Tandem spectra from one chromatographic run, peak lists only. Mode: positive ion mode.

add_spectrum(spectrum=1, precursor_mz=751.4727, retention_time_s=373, mz=np.array([291.2676, 292.2729, 296.2921, 407.3311, 408.3155, 420.3084, 425.3371, 426.3385, 437.3355, 438.3415, 443.3479, 571.4192, 572.4001, 589.4160]), y=np.array([13, 6, 5, 9, 9, 9, 100, 28, 30, 14, 11, 6, 7, 14]))

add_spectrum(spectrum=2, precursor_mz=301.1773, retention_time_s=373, mz=np.array([178.0853, 183.1150, 189.1256, 192.0911, 197.0963, 208.1278, 211.1474, 213.0621, 231.1133, 240.0993, 254.2011, 256.0758, 284.0689, 299.0927]), y=np.array([13, 9, 13, 11, 9, 12, 10, 12, 10, 11, 16, 40, 43, 100]))

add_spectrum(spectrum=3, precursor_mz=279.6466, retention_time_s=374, mz=np.array([181.0276, 182.0281, 185.0756, 192.9590, 208.0013, 209.1057, 217.0820, 226.0131, 233.0861, 239.0952, 240.0989, 241.1060, 245.1123, 259.0431]), y=np.array([26, 18, 11, 40, 11, 11, 17, 11, 11, 15, 100, 19, 11, 14]))

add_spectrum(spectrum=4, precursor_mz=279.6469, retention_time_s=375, mz=np.array([181.0237, 184.0753, 185.0754, 209.0794, 224.1099, 228.9761, 230.1425, 232.1277, 240.0995, 241.1010, 242.1138, 265.0151, 273.1249, 277.2141]), y=np.array([58, 53, 14, 15, 19, 33, 18, 16, 100, 29, 15, 16, 14, 15]))

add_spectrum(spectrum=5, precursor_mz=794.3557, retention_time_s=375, mz=np.array([184.0728, 185.1335, 239.1054, 352.1513, 352.2266, 427.0390, 459.2597, 576.1453, 614.2981, 674.3133, 676.3130, 734.3361, 735.3431, 794.3601]), y=np.array([6, 5, 4, 5, 10, 5, 4, 5, 5, 8, 6, 24, 12, 100]))

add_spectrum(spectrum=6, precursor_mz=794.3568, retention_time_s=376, mz=np.array([239.0925, 292.2010, 293.2057, 314.1369, 402.2809, 437.1983, 479.2653, 674.3026, 675.3069, 734.3380, 735.3335, 791.4510, 791.7006, 794.3612]), y=np.array([9, 13, 8, 10, 9, 10, 10, 13, 12, 42, 26, 9, 8, 100]))

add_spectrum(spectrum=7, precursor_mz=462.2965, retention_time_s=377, mz=np.array([182.0586, 183.0719, 190.1340, 199.1088, 199.1772, 201.1633, 285.1804, 287.2007, 299.2296, 313.2089, 332.1476, 337.2737, 397.3122, 399.3208]), y=np.array([100, 20, 21, 19, 20, 24, 21, 27, 27, 19, 20, 28, 24, 22]))

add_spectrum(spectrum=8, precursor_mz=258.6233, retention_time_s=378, mz=np.array([174.9434, 178.0516, 184.0950, 189.1703, 192.9552, 210.9657, 221.2001, 228.9809, 229.9888, 241.1115, 246.9883, 247.0960, 256.2635]), y=np.array([25, 29, 30, 17, 100, 83, 28, 30, 20, 17, 16, 26, 18]))

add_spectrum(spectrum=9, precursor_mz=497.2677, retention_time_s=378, mz=np.array([195.0287, 337.2749, 377.2697, 379.2256, 439.2177, 453.2964, 455.1859, 457.2309, 458.2329, 473.1929, 474.1976, 475.1997, 480.3455, 491.2225]), y=np.array([6, 14, 13, 5, 16, 6, 17, 100, 18, 44, 9, 7, 6, 5]))

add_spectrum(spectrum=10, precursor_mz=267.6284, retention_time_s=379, mz=np.array([191.0940, 195.9460, 209.1549, 226.9437, 228.9921, 249.0623]), y=np.array([74, 69, 67, 41, 100, 56]))

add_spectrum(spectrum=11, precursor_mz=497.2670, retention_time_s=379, mz=np.array([195.0014, 248.1359, 255.1770, 257.1428, 280.1495, 337.2692, 416.2155, 455.1884, 456.1930, 457.2317, 473.1967, 474.2072, 483.3170, 495.2931]), y=np.array([9, 11, 12, 11, 8, 22, 7, 24, 8, 100, 38, 12, 16, 21]))

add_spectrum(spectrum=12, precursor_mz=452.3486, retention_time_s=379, mz=np.array([200.1147, 200.1538, 205.1300, 205.1584, 215.1736, 217.2025, 282.2047, 336.1675, 352.2734, 359.1466, 392.3293, 435.2895, 450.3382, 452.3523]), y=np.array([4, 4, 5, 4, 4, 4, 5, 6, 4, 5, 8, 4, 28, 100]))

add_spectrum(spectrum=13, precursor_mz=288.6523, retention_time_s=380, mz=np.array([184.0740, 192.9621, 209.1360, 210.9719, 211.0609, 222.9484, 225.1441, 232.0929, 240.0974, 240.1411, 249.1846, 251.9710, 256.0018, 280.1509]), y=np.array([81, 100, 59, 53, 53, 50, 54, 53, 100, 61, 56, 52, 78, 59]))

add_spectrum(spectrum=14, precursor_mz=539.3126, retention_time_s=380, mz=np.array([240.1048, 337.2032, 337.2743, 394.2000, 439.2148, 483.2465, 484.2447, 497.3640, 502.2625, 502.3315, 509.3063, 509.7769, 537.2989, 539.3171]), y=np.array([3, 3, 13, 3, 3, 100, 9, 3, 3, 6, 3, 4, 4, 5]))

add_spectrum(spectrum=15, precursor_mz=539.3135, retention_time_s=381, mz=np.array([217.1163, 238.1624, 240.1052, 337.2740, 383.1932, 472.2000, 474.1921, 483.2484, 484.2427, 499.1936, 502.2536, 502.3359, 509.3201, 537.3029]), y=np.array([4, 5, 4, 7, 4, 4, 6, 100, 8, 4, 5, 8, 11, 10]))

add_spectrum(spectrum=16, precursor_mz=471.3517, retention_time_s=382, mz=np.array([201.1215, 203.1400, 212.1600, 215.1432, 221.1530, 341.9852, 385.3130, 407.6808, 411.3366, 437.3385, 451.3311, 453.3315, 469.3210, 471.3534]), y=np.array([26, 25, 25, 25, 29, 27, 25, 24, 23, 28, 31, 36, 34, 100]))

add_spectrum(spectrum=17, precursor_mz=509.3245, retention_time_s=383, mz=np.array([184.0733, 203.1522, 210.1566, 229.1597, 245.1449, 249.1864, 257.2030, 302.2216, 337.2769, 365.2160, 423.2817, 433.4781, 507.3103, 509.3247]), y=np.array([68, 10, 10, 13, 10, 12, 10, 12, 17, 10, 10, 10, 31, 100]))

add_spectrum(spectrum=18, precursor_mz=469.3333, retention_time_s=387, mz=np.array([177.1703, 195.1172, 233.1440, 245.0683, 249.1282, 249.1582, 255.1717, 285.1490, 318.1669, 321.1383, 367.2919, 388.2927, 416.6519, 453.3389]), y=np.array([48, 54, 43, 43, 42, 61, 54, 42, 45, 46, 42, 43, 44, 100]))

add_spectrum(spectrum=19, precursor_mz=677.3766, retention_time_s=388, mz=np.array([181.1220, 200.0872, 269.1745, 270.1739, 299.2697, 305.1732, 353.2043, 359.1541, 412.1665, 453.2943, 530.8185, 621.4545, 674.3260, 677.3679]), y=np.array([13, 12, 11, 11, 10, 12, 11, 15, 11, 12, 14, 12, 11, 100]))

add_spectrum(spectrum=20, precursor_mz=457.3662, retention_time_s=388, mz=np.array([173.1317, 177.1671, 184.0860, 189.1653, 190.1743, 215.1782, 217.1550, 229.1951, 243.1469, 314.2840, 421.3081, 427.2858, 455.3136, 457.3717]), y=np.array([16, 18, 17, 17, 17, 21, 16, 20, 20, 19, 26, 16, 16, 100]))

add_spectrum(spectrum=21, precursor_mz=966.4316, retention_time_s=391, mz=np.array([281.2220, 293.2085, 296.1069, 344.2385, 434.2284, 451.1655, 495.3290, 501.3334, 584.2886, 612.0807, 798.5073, 906.4168, 907.4182, 966.4343]), y=np.array([5, 7, 7, 5, 6, 5, 5, 5, 5, 5, 8, 12, 13, 100]))

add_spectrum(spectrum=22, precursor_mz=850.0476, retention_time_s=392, mz=np.array([184.0788, 211.1262, 213.1268, 240.0584, 300.1350, 373.2197, 565.1812, 654.3081, 713.2769, 734.5467, 757.3027, 789.7979, 807.9993, 808.9891]), y=np.array([19, 16, 16, 17, 14, 21, 14, 15, 18, 16, 16, 17, 100, 19]))

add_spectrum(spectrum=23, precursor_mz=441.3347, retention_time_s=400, mz=np.array([185.1382, 201.1692, 217.1665, 222.0877, 243.1512, 243.2073, 271.1181, 283.1636, 304.9914, 318.1771, 388.2567, 422.3105, 439.2314, 441.3310]), y=np.array([18, 17, 23, 20, 16, 16, 21, 16, 18, 17, 19, 24, 16, 100]))

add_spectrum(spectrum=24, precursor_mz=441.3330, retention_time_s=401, mz=np.array([187.1607, 193.1105, 203.1399, 207.1122, 211.1182, 231.1727, 255.1516, 283.1649, 284.1781, 295.0808, 302.2106, 423.3345, 439.3188, 441.3314]), y=np.array([15, 18, 20, 15, 16, 19, 16, 18, 25, 15, 16, 22, 39, 100]))

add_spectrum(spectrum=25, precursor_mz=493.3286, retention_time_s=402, mz=np.array([199.0717, 213.1647, 215.1404, 248.1783, 266.1990, 301.2181, 305.1769, 310.0912, 337.2841, 341.2065, 405.2749, 413.3467, 477.2108, 493.3315]), y=np.array([9, 9, 9, 9, 9, 10, 9, 10, 12, 10, 10, 10, 11, 100]))

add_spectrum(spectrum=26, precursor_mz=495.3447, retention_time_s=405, mz=np.array([201.1284, 201.1701, 203.1819, 243.1704, 267.0813, 270.8714, 324.1803, 327.2810, 440.3252, 451.3533, 452.3481, 467.2128, 493.3337, 495.3489]), y=np.array([9, 8, 9, 8, 9, 12, 11, 8, 8, 10, 17, 10, 13, 100]))

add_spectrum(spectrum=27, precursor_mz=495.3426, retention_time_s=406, mz=np.array([175.1438, 191.1005, 215.0701, 222.0521, 229.0751, 272.2073, 294.1689, 323.1772, 378.1855, 451.3613, 479.3187, 486.3039, 493.2130, 495.3411]), y=np.array([10, 11, 13, 11, 10, 11, 12, 11, 11, 16, 11, 11, 11, 100]))

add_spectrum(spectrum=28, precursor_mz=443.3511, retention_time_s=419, mz=np.array([175.1155, 189.1255, 191.1419, 191.1852, 213.1681, 215.1407, 250.0861, 269.1844, 271.2036, 287.1976, 407.3318, 425.3392, 441.3377, 443.3480]), y=np.array([21, 24, 31, 21, 22, 23, 23, 23, 70, 32, 28, 27, 25, 100]))

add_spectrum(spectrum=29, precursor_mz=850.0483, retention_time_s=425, mz=np.array([184.0712, 201.1581, 261.0653, 333.1459, 355.2202, 365.2371, 526.3660, 617.1948, 665.7571, 807.9995, 808.9907, 846.5457, 847.4930, 847.5573]), y=np.array([35, 19, 19, 19, 17, 21, 17, 17, 18, 100, 23, 22, 24, 20]))

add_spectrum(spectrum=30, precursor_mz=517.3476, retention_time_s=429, mz=np.array([173.1305, 181.1223, 186.0721, 221.0508, 231.2199, 236.1665, 247.9367, 279.1702, 337.2789, 350.0390, 363.1816, 515.3321, 515.3675, 517.3527]), y=np.array([17, 16, 17, 15, 21, 17, 19, 14, 23, 17, 14, 37, 25, 100]))

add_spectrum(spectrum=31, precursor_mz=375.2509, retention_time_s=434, mz=np.array([251.0390, 258.1975, 277.2935, 298.2851, 311.2771, 311.2967, 315.1801, 342.1142, 369.3452, 375.2530]), y=np.array([15, 8, 13, 7, 9, 12, 10, 17, 8, 100]))

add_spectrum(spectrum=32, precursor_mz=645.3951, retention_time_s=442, mz=np.array([176.0893, 181.0862, 277.1533, 283.1528, 315.1664, 326.6579, 363.2541, 393.3501, 464.2285, 482.3305, 483.3423, 619.3244, 643.4732, 645.4001]), y=np.array([27, 18, 16, 16, 32, 17, 18, 32, 21, 19, 21, 16, 16, 100]))

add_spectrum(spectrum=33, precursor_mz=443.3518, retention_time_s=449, mz=np.array([173.0944, 181.1236, 205.1590, 208.1385, 217.1950, 283.2693, 285.1808, 297.2091, 340.3234, 356.2670, 386.8150, 405.3197, 407.3340, 425.3371]), y=np.array([55, 70, 50, 47, 47, 49, 45, 55, 79, 72, 48, 42, 47, 100]))

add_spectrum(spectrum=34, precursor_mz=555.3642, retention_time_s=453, mz=np.array([201.1631, 245.1549, 250.1711, 259.1472, 260.1779, 261.1791, 262.1915, 279.2058, 355.0733, 530.3582, 538.3787, 553.2891, 553.3380, 555.3637]), y=np.array([21, 17, 16, 16, 60, 59, 27, 15, 25, 19, 16, 28, 28, 100]))

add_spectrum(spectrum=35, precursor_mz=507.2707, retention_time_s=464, mz=np.array([191.1756, 195.0661, 205.1218, 263.1291, 277.1881, 315.0949, 335.1916, 341.1076, 419.3613, 448.3286, 454.3317, 504.3805, 504.4071, 507.2688]), y=np.array([6, 8, 7, 7, 6, 7, 6, 6, 7, 6, 7, 8, 6, 100]))

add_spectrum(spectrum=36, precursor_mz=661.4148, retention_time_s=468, mz=np.array([230.0850, 275.0674, 279.1340, 337.2632, 370.2397, 440.1936, 449.1961, 475.2224, 476.2727, 503.3257, 534.3165, 589.3567, 602.3652, 661.4196]), y=np.array([5, 6, 6, 5, 5, 5, 8, 6, 6, 7, 6, 9, 9, 100]))

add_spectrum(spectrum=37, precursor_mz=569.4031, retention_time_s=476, mz=np.array([203.1422, 279.2251, 299.2581, 312.2332, 325.2615, 327.2864, 411.1999, 448.2464, 512.0063, 512.3187, 513.3208, 531.3394, 536.2323, 569.4019]), y=np.array([5, 6, 8, 6, 6, 8, 5, 5, 5, 5, 16, 6, 5, 100]))

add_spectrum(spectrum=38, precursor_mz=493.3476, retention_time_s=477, mz=np.array([185.0871, 191.0981, 193.0851, 205.1210, 228.1651, 229.1280, 233.1505, 284.2442, 323.1454, 397.3045, 411.2975, 425.3009, 475.3436, 491.3159]), y=np.array([96, 56, 65, 76, 62, 58, 90, 56, 56, 100, 64, 71, 58, 63]))

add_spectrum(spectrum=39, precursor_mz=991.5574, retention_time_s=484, mz=np.array([184.0716, 493.3194, 753.3642, 754.3759, 863.4667, 864.4762, 865.4523, 866.4496, 905.4851, 906.4777, 945.5193, 946.5129, 973.5593, 991.5648]), y=np.array([20, 19, 17, 22, 17, 27, 33, 21, 23, 19, 45, 25, 17, 100]))

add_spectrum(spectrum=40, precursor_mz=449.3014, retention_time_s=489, mz=np.array([189.1308, 199.1566, 211.1508, 213.0070, 216.2018, 301.2143, 337.1966, 353.1774, 362.0618, 377.1684, 388.2695, 429.2062, 447.2198, 449.3057]), y=np.array([5, 3, 3, 2, 2, 4, 2, 2, 2, 3, 2, 2, 2, 100]))

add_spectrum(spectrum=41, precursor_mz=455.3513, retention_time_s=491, mz=np.array([175.1481, 178.1885, 187.1444, 189.1624, 190.1664, 199.1451, 203.1811, 241.1949, 259.2465, 267.2203, 300.2383, 421.3487, 437.3365, 455.3466]), y=np.array([25, 21, 35, 49, 24, 22, 23, 54, 23, 28, 24, 43, 52, 100]))

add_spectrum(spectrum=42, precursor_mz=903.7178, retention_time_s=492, mz=np.array([248.2017, 279.1420, 300.7195, 314.2784, 463.3528, 464.3635, 464.5483, 467.3177, 481.3638, 482.3682, 561.3290, 592.2274, 900.6129, 901.5070]), y=np.array([8, 9, 10, 11, 100, 46, 10, 8, 76, 18, 14, 9, 12, 10]))

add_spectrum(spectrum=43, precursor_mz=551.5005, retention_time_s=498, mz=np.array([219.1354, 236.1449, 239.0797, 239.1093, 265.0644, 324.2786, 341.2010, 341.2861, 359.1778, 376.2522, 475.3025, 531.3651, 549.3917, 549.4440]), y=np.array([8, 8, 7, 7, 9, 7, 8, 10, 7, 7, 8, 7, 9, 100]))

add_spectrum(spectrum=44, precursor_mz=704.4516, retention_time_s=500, mz=np.array([175.1456, 191.1149, 213.1581, 215.1447, 230.0845, 257.2254, 269.1907, 287.1993, 288.2008, 325.2567, 372.2557, 391.2772, 402.2232, 704.4569]), y=np.array([11, 8, 12, 8, 8, 100, 25, 31, 11, 8, 20, 7, 21, 16]))

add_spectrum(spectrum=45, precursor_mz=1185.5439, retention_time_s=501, mz=np.array([539.2409, 540.2463, 583.2185, 584.2408, 593.2736, 594.2769, 595.2799, 615.2586, 616.2521]), y=np.array([13, 3, 2, 2, 100, 44, 6, 17, 6]))

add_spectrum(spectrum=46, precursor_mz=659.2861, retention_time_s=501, mz=np.array([210.0808, 266.1801, 319.1166, 329.0531, 346.1263, 363.2248, 391.1554, 460.3487, 555.2335, 573.2464, 582.2544, 583.2511, 583.2769, 659.2842]), y=np.array([6, 6, 6, 7, 6, 9, 6, 6, 11, 5, 6, 6, 9, 100]))

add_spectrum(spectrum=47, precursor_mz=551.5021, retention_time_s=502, mz=np.array([186.1253, 187.1218, 198.9791, 244.2138, 249.1139, 327.1600, 381.2447, 411.3243, 449.3006, 487.3505, 505.3736, 519.3356, 519.3932, 549.4444]), y=np.array([7, 7, 7, 8, 9, 7, 7, 7, 7, 8, 7, 7, 9, 100]))

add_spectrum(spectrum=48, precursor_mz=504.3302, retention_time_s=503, mz=np.array([208.1310, 236.1262, 249.1126, 252.1254, 254.1409, 305.1695, 330.1776, 332.1870, 333.1965, 392.2025, 444.3080, 445.3138, 502.3185, 504.3323]), y=np.array([26, 20, 16, 12, 28, 9, 12, 20, 9, 41, 82, 16, 11, 100]))

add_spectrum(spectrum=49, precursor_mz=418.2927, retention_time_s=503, mz=np.array([174.1319, 183.0965, 199.1165, 205.1464, 206.1553, 228.1271, 234.1153, 234.1427, 257.1832, 301.1966, 306.1687, 310.3179, 416.3244, 418.2897]), y=np.array([12, 7, 10, 8, 7, 7, 7, 11, 8, 7, 22, 8, 9, 100]))

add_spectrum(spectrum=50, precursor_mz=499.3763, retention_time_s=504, mz=np.array([189.1673, 190.1248, 206.1222, 207.1728, 208.1364, 215.1445, 218.1185, 219.1749, 236.1290, 254.1366, 336.2498, 481.3305, 497.3541, 499.3742]), y=np.array([30, 26, 20, 17, 21, 22, 41, 19, 100, 81, 18, 25, 48, 34]))

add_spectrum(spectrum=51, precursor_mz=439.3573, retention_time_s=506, mz=np.array([175.1492, 187.1458, 189.1662, 199.1486, 201.1656, 203.1803, 205.1602, 215.1775, 219.1741, 231.2084, 309.2592, 405.3532, 421.3502, 439.3536]), y=np.array([37, 29, 27, 23, 69, 31, 26, 21, 61, 24, 24, 38, 42, 100]))

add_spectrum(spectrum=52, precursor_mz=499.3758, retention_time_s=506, mz=np.array([189.1608, 191.1837, 213.1659, 217.1927, 236.1317, 243.2155, 249.1841, 254.1386, 301.2242, 421.3484, 439.3604, 440.3583, 481.3752, 497.3616]), y=np.array([46, 92, 46, 35, 64, 51, 48, 46, 44, 57, 54, 48, 37, 100]))

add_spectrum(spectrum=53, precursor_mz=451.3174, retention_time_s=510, mz=np.array([184.1691, 190.1623, 201.1747, 232.1849, 252.1855, 283.2656, 295.2377, 301.2197, 340.2736, 393.1932, 408.3311, 448.4459, 449.3084, 451.3173]), y=np.array([9, 7, 7, 6, 7, 6, 5, 9, 9, 10, 7, 8, 7, 100]))

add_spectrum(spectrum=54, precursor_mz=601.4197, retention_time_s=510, mz=np.array([217.1661, 233.1717, 252.1238, 347.2928, 348.3002, 371.2356, 389.2598, 447.2802, 484.4298, 505.3371, 521.4016, 543.3769, 544.3596, 579.3934]), y=np.array([20, 20, 20, 24, 25, 20, 46, 33, 23, 26, 26, 100, 24, 21]))

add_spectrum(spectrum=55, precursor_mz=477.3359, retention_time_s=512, mz=np.array([184.0614, 187.1078, 201.1749, 213.1418, 219.1892, 253.2008, 265.1515, 299.0835, 349.3541, 355.2799, 356.2304, 426.2946, 475.3098, 477.3341]), y=np.array([3, 3, 3, 4, 4, 3, 3, 3, 4, 3, 3, 4, 4, 100]))

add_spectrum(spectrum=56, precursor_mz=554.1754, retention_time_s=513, mz=np.array([223.0625, 225.0422, 226.0440, 266.9983, 268.9964, 281.0482, 283.0571, 285.0116, 299.0633, 355.0681, 356.0683, 521.3567, 551.3693, 551.4429]), y=np.array([67, 69, 23, 45, 16, 34, 21, 67, 100, 79, 25, 17, 22, 16]))

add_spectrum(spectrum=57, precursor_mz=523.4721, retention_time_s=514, mz=np.array([202.1187, 203.0369, 220.1000, 232.9076, 248.0887, 293.1451, 305.2201, 361.1183, 436.3145, 439.3506, 463.3564, 508.4270, 521.3102, 523.4660]), y=np.array([56, 62, 71, 49, 51, 67, 51, 56, 67, 51, 75, 62, 100, 79]))

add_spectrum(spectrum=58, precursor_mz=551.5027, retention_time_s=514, mz=np.array([216.1398, 217.1216, 225.0412, 276.1583, 285.0059, 299.0594, 304.1490, 322.1644, 355.0735, 378.2303, 416.2893, 511.3268, 521.3488, 549.4388]), y=np.array([39, 28, 46, 26, 83, 53, 33, 24, 24, 38, 31, 28, 29, 100]))

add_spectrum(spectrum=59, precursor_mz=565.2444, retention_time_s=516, mz=np.array([309.2836, 327.2907, 478.2329, 492.2273, 493.2569, 503.2418, 504.2500, 521.2576, 522.2533, 522.2872, 537.2498, 563.3671, 563.3953, 565.2421]), y=np.array([5, 8, 5, 6, 8, 36, 16, 25, 5, 5, 22, 4, 5, 100]))

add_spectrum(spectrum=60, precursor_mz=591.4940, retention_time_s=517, mz=np.array([220.1416, 235.1325, 263.1242, 281.1450, 300.2589, 350.1602, 502.2789, 531.3283, 532.2520, 533.2605, 534.2501, 535.2896, 564.2662, 591.4926]), y=np.array([20, 45, 40, 44, 22, 38, 22, 51, 24, 100, 50, 21, 22, 81]))

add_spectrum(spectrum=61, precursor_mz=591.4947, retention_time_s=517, mz=np.array([203.1855, 235.1374, 263.1320, 321.2442, 322.1634, 327.2921, 383.3308, 427.3084, 461.2287, 531.3173, 532.3322, 533.2519, 560.3431, 591.4969]), y=np.array([26, 30, 56, 23, 28, 28, 24, 20, 28, 23, 20, 80, 22, 100]))

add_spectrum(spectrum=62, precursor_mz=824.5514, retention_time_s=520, mz=np.array([184.0742, 259.2050, 261.2137, 333.2481, 335.2592, 337.2663, 637.4833, 638.4838, 703.3856, 766.5352, 767.5574, 783.4716, 820.5561, 821.5604]), y=np.array([61, 59, 23, 48, 100, 26, 33, 26, 23, 60, 51, 22, 24, 27]))

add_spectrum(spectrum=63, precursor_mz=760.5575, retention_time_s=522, mz=np.array([257.2251, 272.2583, 273.2179, 274.2513, 275.2383, 278.2523, 290.2471, 308.2603, 411.3594, 437.3413, 504.4828, 597.4866, 598.4943, 599.4929]), y=np.array([34, 100, 27, 54, 27, 30, 31, 55, 44, 25, 29, 76, 68, 33]))

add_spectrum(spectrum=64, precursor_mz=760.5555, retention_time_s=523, mz=np.array([245.2240, 272.2578, 273.2215, 274.2524, 275.2397, 290.2442, 291.2505, 292.2621, 308.2566, 450.3702, 580.4989, 597.4899, 598.4930, 599.4860]), y=np.array([21, 100, 32, 23, 28, 65, 31, 20, 60, 20, 20, 58, 65, 37]))

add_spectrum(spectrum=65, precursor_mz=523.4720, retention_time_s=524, mz=np.array([175.1476, 179.1095, 193.0895, 215.1390, 240.1832, 399.3285, 440.3681, 461.3397, 473.2644, 491.2412, 493.3269, 506.3409, 514.5146, 521.3549]), y=np.array([10, 10, 11, 10, 10, 11, 11, 24, 11, 11, 17, 19, 11, 100]))

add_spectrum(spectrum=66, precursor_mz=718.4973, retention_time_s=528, mz=np.array([195.0022, 225.2222, 243.2206, 299.2542, 475.2584, 523.4706, 524.4665, 545.4474, 546.4626, 559.4698, 560.4770, 575.5027, 576.5054, 658.4309]), y=np.array([56, 8, 9, 11, 9, 43, 12, 10, 9, 100, 28, 30, 18, 13]))

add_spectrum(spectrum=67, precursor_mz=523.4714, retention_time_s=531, mz=np.array([184.0727, 210.0841, 355.2601, 371.2252, 443.3373, 459.3226, 460.3362, 461.3391, 462.3424, 463.3516, 478.3317, 507.3352, 520.3469, 521.3560]), y=np.array([9, 8, 9, 8, 8, 21, 31, 100, 15, 20, 9, 8, 34, 85]))

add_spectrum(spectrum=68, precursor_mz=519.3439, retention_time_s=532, mz=np.array([459.3223, 460.3269, 461.3337, 477.3324, 519.3439]), y=np.array([100, 19, 10, 2, 96]))

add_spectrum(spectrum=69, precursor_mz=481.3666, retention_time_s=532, mz=np.array([187.1539, 213.1925, 217.1573, 259.2460, 327.2681, 359.2989, 378.3318, 409.3570, 421.3461, 422.3430, 439.3540, 479.2777, 479.3580, 481.3700]), y=np.array([14, 14, 17, 13, 14, 13, 17, 24, 100, 26, 75, 25, 24, 65]))

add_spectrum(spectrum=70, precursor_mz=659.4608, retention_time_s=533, mz=np.array([181.1216, 193.0899, 313.2688, 325.2431, 389.2413, 447.2984, 448.2932, 505.3276, 515.2322, 561.3589, 563.3817, 621.5176, 657.4316, 657.4604]), y=np.array([51, 34, 79, 34, 59, 100, 85, 75, 34, 51, 52, 56, 46, 61]))

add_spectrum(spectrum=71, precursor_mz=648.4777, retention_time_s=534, mz=np.array([184.0815, 211.1313, 259.1678, 297.2393, 309.2259, 347.2935, 348.3218, 353.2060, 568.4145, 590.4001, 591.5042, 645.4682, 646.4661, 646.5043]), y=np.array([29, 34, 20, 23, 35, 100, 26, 22, 70, 60, 32, 42, 31, 30]))

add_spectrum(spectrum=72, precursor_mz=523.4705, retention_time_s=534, mz=np.array([212.1404, 248.1467, 275.1567, 296.2536, 298.1226, 337.2723, 429.2663, 439.3596, 460.3277, 461.3296, 488.3243, 508.4264, 520.3464, 521.3522]), y=np.array([18, 22, 25, 19, 17, 20, 19, 23, 45, 60, 18, 22, 74, 100]))

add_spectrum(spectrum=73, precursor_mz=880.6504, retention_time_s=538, mz=np.array([262.2542, 263.2534, 377.3214, 378.3225, 441.3715, 442.3708, 451.3164, 452.3221, 453.3296, 469.3286, 470.3330, 516.4724, 517.4839, 534.4883]), y=np.array([19, 4, 4, 6, 60, 17, 100, 37, 5, 9, 4, 7, 4, 5]))

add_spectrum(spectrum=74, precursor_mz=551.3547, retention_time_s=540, mz=np.array([185.0825, 297.2099, 379.2109, 380.2109, 437.2137, 438.2227, 439.2250, 440.2291, 441.3780, 491.3326, 492.3406, 549.3361, 549.4354, 551.3614]), y=np.array([33, 12, 31, 12, 14, 10, 25, 12, 11, 70, 15, 12, 21, 100]))

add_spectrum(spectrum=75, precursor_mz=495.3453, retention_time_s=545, mz=np.array([183.1177, 189.1646, 215.1791, 227.1543, 297.1172, 403.3488, 421.3468, 437.3407, 439.3530, 463.3535, 466.3223, 477.3323, 493.3670, 495.3434]), y=np.array([1, 3, 2, 2, 2, 2, 5, 2, 2, 1, 1, 7, 12, 100]))

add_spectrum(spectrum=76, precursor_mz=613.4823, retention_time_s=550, mz=np.array([259.2104, 261.2203, 275.2375, 285.2202, 315.2688, 335.2583, 337.2719, 355.2963, 421.3456, 522.4374, 539.4435, 595.4679, 610.3113, 613.4777]), y=np.array([22, 22, 14, 11, 10, 30, 24, 9, 13, 9, 17, 22, 13, 100]))

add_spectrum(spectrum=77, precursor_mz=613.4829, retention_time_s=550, mz=np.array([173.1302, 243.2126, 259.2059, 261.2218, 291.2776, 329.2535, 335.2573, 337.2712, 349.2800, 355.0683, 539.4401, 595.4831, 611.4280, 613.4866]), y=np.array([19, 26, 34, 27, 19, 19, 78, 33, 19, 37, 27, 62, 20, 100]))

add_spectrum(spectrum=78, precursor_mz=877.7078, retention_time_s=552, mz=np.array([241.2028, 272.2274, 415.3744, 419.3435, 437.3234, 439.3566, 440.3665, 441.3730, 455.3526, 531.3128, 614.4865, 874.6172, 875.4827, 875.6469]), y=np.array([4, 4, 7, 6, 5, 100, 23, 9, 4, 5, 6, 12, 7, 6]))

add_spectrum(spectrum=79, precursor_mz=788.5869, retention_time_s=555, mz=np.array([184.0737, 245.2255, 257.2249, 273.2216, 274.2481, 275.2375, 278.2487, 290.2471, 292.2620, 300.2894, 308.2584, 532.5079, 556.5098, 574.5058]), y=np.array([69, 25, 46, 39, 28, 65, 39, 55, 38, 100, 47, 29, 36, 28]))

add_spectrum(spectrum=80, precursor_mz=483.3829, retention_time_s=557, mz=np.array([175.1481, 187.1482, 189.1643, 191.1798, 199.1476, 201.1647, 203.1807, 215.1806, 217.1958, 219.1739, 405.3525, 423.3611, 480.3549, 483.3879]), y=np.array([34, 26, 26, 100, 28, 78, 45, 48, 22, 23, 20, 34, 22, 52]))

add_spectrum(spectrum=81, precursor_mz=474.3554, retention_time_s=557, mz=np.array([185.0927, 189.0909, 189.1656, 203.1465, 204.1733, 250.1055, 297.1526, 362.2290, 363.2351, 397.3531, 455.2811, 471.3625, 472.3907, 474.3538]), y=np.array([4, 4, 4, 4, 3, 12, 4, 46, 16, 4, 4, 4, 7, 100]))

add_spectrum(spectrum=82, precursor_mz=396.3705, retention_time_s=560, mz=np.array([185.1343, 187.1440, 189.1661, 199.1497, 200.1507, 201.1625, 213.1655, 214.1605, 227.0752, 227.1818, 247.2442, 255.2106, 271.2360, 396.3727]), y=np.array([29, 35, 43, 100, 44, 74, 74, 31, 32, 37, 32, 94, 29, 90]))

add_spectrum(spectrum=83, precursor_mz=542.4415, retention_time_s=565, mz=np.array([176.0931, 249.1875, 264.2761, 286.1313, 384.3855, 461.3401, 506.4246, 507.3418, 508.3459, 521.3798, 524.4277, 525.4290, 539.3737, 542.4472]), y=np.array([21, 22, 23, 28, 25, 24, 33, 41, 45, 30, 100, 48, 37, 85]))

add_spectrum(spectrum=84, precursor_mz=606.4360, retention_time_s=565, mz=np.array([189.1250, 217.1188, 235.1330, 258.1493, 276.1601, 277.1645, 322.1634, 336.1794, 364.1716, 382.1866, 434.2938, 435.2905, 494.3130, 606.4348]), y=np.array([12, 27, 46, 54, 100, 14, 44, 58, 18, 9, 32, 20, 21, 35]))

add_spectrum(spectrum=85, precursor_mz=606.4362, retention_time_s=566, mz=np.array([217.1231, 235.1306, 258.1490, 276.1606, 277.1660, 304.1562, 322.1634, 336.1799, 364.1789, 382.1881, 434.2899, 435.2931, 494.3086, 606.4426]), y=np.array([41, 33, 71, 100, 29, 17, 84, 79, 35, 16, 84, 34, 17, 28]))

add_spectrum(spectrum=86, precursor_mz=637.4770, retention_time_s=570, mz=np.array([223.1461, 251.1409, 269.1480, 311.1595, 353.2120, 363.2627, 381.2770, 423.2818, 442.2933, 465.3362, 553.4189, 554.4319, 577.4530, 637.4705]), y=np.array([37, 33, 59, 19, 36, 46, 100, 29, 33, 46, 32, 23, 29, 22]))

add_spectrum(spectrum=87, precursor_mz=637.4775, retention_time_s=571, mz=np.array([223.1424, 251.1410, 269.1487, 307.1995, 353.2065, 363.2596, 381.2729, 423.2862, 441.2923, 465.3294, 553.4193, 577.4520, 578.4547, 637.4706]), y=np.array([54, 52, 71, 30, 42, 35, 100, 46, 50, 54, 42, 32, 39, 31]))

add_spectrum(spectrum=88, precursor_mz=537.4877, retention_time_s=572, mz=np.array([208.2132, 231.0954, 234.1169, 253.2159, 264.2504, 312.3305, 317.3260, 461.3703, 477.3672, 478.3850, 479.3665, 499.2908, 516.1952, 535.3915]), y=np.array([26, 29, 28, 26, 34, 32, 29, 28, 100, 30, 25, 28, 30, 48]))

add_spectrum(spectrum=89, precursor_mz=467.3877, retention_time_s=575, mz=np.array([175.1487, 187.1494, 189.1653, 191.1797, 199.1517, 203.1800, 215.1792, 217.1940, 245.2248, 269.2320, 297.2648, 405.3458, 407.3706, 465.3545]), y=np.array([10, 26, 46, 81, 11, 100, 34, 39, 10, 11, 10, 20, 18, 11]))

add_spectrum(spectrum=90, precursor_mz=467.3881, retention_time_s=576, mz=np.array([175.1525, 187.1480, 189.1642, 191.1784, 192.1846, 201.1678, 203.1789, 204.1816, 215.1820, 216.1853, 217.1946, 407.3694, 465.3709, 467.3859]), y=np.array([12, 13, 53, 100, 13, 18, 87, 21, 27, 14, 53, 22, 14, 11]))

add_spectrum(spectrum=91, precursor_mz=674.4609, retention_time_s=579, mz=np.array([210.0785, 239.0925, 250.1381, 293.1708, 294.1358, 313.2667, 335.2144, 391.2867, 421.2582, 422.2597, 477.3259, 611.4692, 614.4431, 674.4552]), y=np.array([17, 21, 17, 38, 26, 29, 36, 32, 44, 16, 17, 18, 23, 100]))

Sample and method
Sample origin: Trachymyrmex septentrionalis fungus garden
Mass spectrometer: maXis
Material: fungus garden
Method: C18 reversed phase, ESI, maXis Q-TOF
Extract: dichloromethane/methanol
Data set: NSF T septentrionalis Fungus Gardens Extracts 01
